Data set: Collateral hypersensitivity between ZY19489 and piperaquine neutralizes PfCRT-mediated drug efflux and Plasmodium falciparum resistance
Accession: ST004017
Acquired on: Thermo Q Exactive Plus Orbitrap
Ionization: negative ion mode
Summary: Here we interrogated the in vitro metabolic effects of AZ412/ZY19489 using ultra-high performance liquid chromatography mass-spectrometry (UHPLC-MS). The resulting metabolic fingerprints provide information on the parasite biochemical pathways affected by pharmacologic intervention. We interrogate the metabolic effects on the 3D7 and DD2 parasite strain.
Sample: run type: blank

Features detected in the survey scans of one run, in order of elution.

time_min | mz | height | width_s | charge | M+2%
19.57 | 295.240 | 4.6e5 | 6 | 1 | -
19.57 | 667.503 | 4.3e5 | 6 | 1 | -
19.57 | 449.265 | 3.9e5 | 6 | 1 | -
19.57 | 344.224 | 2.7e5 | 7 | - | -
19.57 | 386.329 | 2.3e5 | 6 | - | -
19.57 | 652.493 | 1.7e5 | 5 | - | -
19.57 | 429.279 | 1.3e5 | 5 | - | -
19.57 | 675.604 | 1.2e5 | 4 | - | -
19.57 | 681.519 | 1.0e5 | 5 | - | -
19.57 | 594.414 | 1.0e5 | 7 | - | -
19.57 | 692.488 | 1.0e5 | 3 | - | -
19.57 | 298.239 | 7.0e4 | 18 | - | -
19.57 | 308.260 | 6.9e4 | 3 | - | -
19.58 | 716.488 | 4.4e5 | 4 | 1 | -
19.58 | 703.540 | 4.0e5 | 5 | 1 | -
19.58 | 398.211 | 2.0e5 | 6 | 1 | 32
19.58 | 326.245 | 9.3e4 | 4 | - | -
19.58 | 527.480 | 8.9e4 | 2 | - | -
19.58 | 415.355 | 8.4e4 | 7 | - | -
19.58 | 253.165 | 6.8e4 | 2 | - | -
19.58 | 358.244 | 5.4e4 | 5 | - | -
19.59 | 260.187 | 3.0e5 | 5 | - | -
19.59 | 358.225 | 2.8e5 | 77 | 1 | -
19.59 | 394.225 | 1.4e5 | 15 | - | -
19.59 | 336.292 | 1.3e5 | 5 | - | -
19.59 | 461.183 | 1.3e5 | 4 | - | -
19.59 | 624.461 | 1.3e5 | 5 | - | -
19.59 | 352.262 | 7.7e4 | 5 | - | -
19.60 | 338.235 | 3.1e5 | 38 | - | -
19.60 | 362.218 | 2.0e5 | 5 | - | -
19.60 | 384.196 | 2.0e5 | 6 | - | -
19.60 | 595.507 | 1.8e5 | 5 | 1 | -
19.60 | 568.435 | 1.6e5 | 7 | - | -
19.60 | 410.340 | 1.0e5 | 6 | - | -
19.60 | 562.424 | 8.5e4 | 6 | - | -
19.60 | 361.222 | 8.3e4 | 3 | - | -
19.60 | 691.502 | 8.0e4 | 5 | - | -
19.60 | 426.324 | 6.7e4 | 5 | - | -
19.60 | 717.519 | 6.3e4 | 4 | - | -
19.60 | 349.223 | 5.6e4 | 6 | - | -
19.61 | 263.214 | 5.2e5 | 5 | 1 | -
19.61 | 263.130 | 3.7e5 | 7 | - | -
19.61 | 636.461 | 3.3e5 | 5 | 1 | -
19.61 | 658.443 | 7.4e4 | 3 | - | -
19.62 | 453.371 | 3.9e5 | 7 | 1 | -
19.62 | 395.256 | 2.2e5 | 20 | - | -
19.62 | 301.250 | 1.7e5 | 6 | - | -
19.62 | 566.419 | 9.7e4 | 5 | - | -
19.62 | 525.392 | 8.9e4 | 5 | - | -
19.62 | 304.193 | 8.9e4 | 14 | - | -
19.62 | 362.199 | 5.9e4 | 6 | - | -
19.62 | 604.471 | 3.7e5 | 5 | 1 | -
19.62 | 323.235 | 3.4e5 | 7 | 1 | -
19.62 | 348.219 | 2.6e5 | 33 | - | -
19.62 | 636.534 | 1.8e5 | 5 | 1 | -
19.62 | 373.245 | 1.5e5 | 11 | - | -
19.62 | 393.350 | 1.1e5 | 6 | - | -
19.62 | 407.270 | 8.8e4 | 20 | - | -
19.62 | 623.100 | 7.1e4 | 3 | - | -
19.62 | 392.318 | 6.4e4 | 9 | - | -
19.62 | 552.439 | 6.3e4 | 7 | - | -
19.62 | 638.478 | 6.2e4 | 3 | - | -
19.62 | 328.240 | 6.1e4 | 4 | - | -
19.62 | 421.309 | 5.4e4 | 5 | - | -
19.63 | 280.180 | 3.7e5 | 5 | - | -
19.63 | 350.196 | 3.2e5 | 5 | 1 | -
19.63 | 332.245 | 2.0e5 | 6 | - | -
19.63 | 265.193 | 1.9e5 | 7 | - | -
19.63 | 355.298 | 1.8e5 | 11 | - | -
19.63 | 364.181 | 1.6e5 | 5 | - | -
19.63 | 551.408 | 1.6e5 | 6 | - | -
19.63 | 608.430 | 1.4e5 | 6 | - | -
19.63 | 359.212 | 1.4e5 | 6 | - | -
19.63 | 495.345 | 1.3e5 | 5 | - | -
19.63 | 304.169 | 1.3e5 | 5 | - | -
19.63 | 559.375 | 1.0e5 | 3 | - | -
19.63 | 564.403 | 1.0e5 | 3 | - | -
19.63 | 591.440 | 9.4e4 | 3 | - | -
19.63 | 372.224 | 9.3e4 | 4 | - | -
19.63 | 624.498 | 9.2e4 | 3 | - | -
19.63 | 567.403 | 9.2e4 | 5 | - | -
19.63 | 441.171 | 9.2e4 | 4 | - | -
19.63 | 469.330 | 9.0e4 | 9 | - | -
19.63 | 535.413 | 8.9e4 | 3 | - | -
19.63 | 356.265 | 8.4e4 | 24 | - | -
19.63 | 609.461 | 7.5e4 | 4 | - | -
19.63 | 330.210 | 7.1e4 | 3 | - | -
19.63 | 622.482 | 7.1e4 | 3 | - | -
19.63 | 553.424 | 7.0e4 | 3 | - | -
19.63 | 702.509 | 6.8e4 | 3 | - | -
19.63 | 317.217 | 5.9e4 | 3 | - | -
19.63 | 497.361 | 5.5e4 | 3 | - | -
19.63 | 582.450 | 5.4e4 | 2 | - | -
19.64 | 385.180 | 3.2e5 | 5 | 1 | -
19.64 | 294.208 | 3.1e5 | 14 | 1 | -
19.64 | 536.372 | 2.6e5 | 6 | 1 | -
19.64 | 372.215 | 2.5e5 | 6 | - | -
19.64 | 592.434 | 1.4e5 | 5 | - | -
19.64 | 279.161 | 1.4e5 | 6 | - | -
19.64 | 403.232 | 9.0e4 | 10 | - | -
